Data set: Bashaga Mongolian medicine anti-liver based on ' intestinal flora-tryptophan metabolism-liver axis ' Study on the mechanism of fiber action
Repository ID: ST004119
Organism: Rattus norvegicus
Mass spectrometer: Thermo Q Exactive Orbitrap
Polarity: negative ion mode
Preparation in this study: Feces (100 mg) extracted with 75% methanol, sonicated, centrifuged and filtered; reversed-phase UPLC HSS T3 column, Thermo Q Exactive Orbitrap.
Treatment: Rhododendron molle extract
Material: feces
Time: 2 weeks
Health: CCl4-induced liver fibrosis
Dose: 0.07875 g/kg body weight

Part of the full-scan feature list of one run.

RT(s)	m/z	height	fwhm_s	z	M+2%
76	492.8960	3.3e5	9	-	-
76	356.9236	3.3e5	9	-	-
76	100.9323	2.8e5	19	-	-
76	116.9197	2.6e5	19	-	-
76	327.0661	2.4e5	9	-	-
76	457.8740	1.9e5	13	-	-
76	232.9225	1.5e5	9	-	-
76	252.8909	9.2e4	9	-	-
76	275.0564	6.5e4	9	-	-
76	133.9224	6.3e4	11	-	-
76	163.9404	5.6e4	9	-	-
76	101.9324	4.5e4	28	-	-
76	205.9353	3.8e4	11	-	-
76	160.8917	3.6e4	15	-	-
79	411.8797	5.6e5	6	1	-
79	332.9219	5.6e5	6	-	-
79	196.9462	4.1e5	6	-	-
79	395.9048	3.5e5	6	-	-
79	327.9175	3.5e5	6	-	-
79	427.8544	3.5e5	6	-	-
79	508.8701	3.4e5	9	-	-
79	316.9478	3.0e5	6	-	-
79	343.8923	3.0e5	9	-	-
79	145.9487	2.6e5	9	-	-
79	258.9166	2.4e5	9	-	-
79	365.8861	2.1e5	6	-	-
79	342.8777	2.0e5	6	-	-
79	281.9246	1.6e5	11	-	-
79	349.9118	1.6e5	6	-	-
79	426.8393	1.5e5	6	-	-
79	213.0851	1.5e5	9	-	-
79	259.9300	1.4e5	6	-	-
79	145.0972	1.4e5	9	-	-
79	184.9153	1.3e5	9	-	-
79	228.9692	1.3e5	13	-	-
79	231.9314	1.2e5	13	-	-
79	443.8293	1.2e5	6	-	-
79	192.9282	1.0e5	11	-	-
79	429.8517	9.9e4	9	-	-
79	204.9564	8.5e4	9	-	-
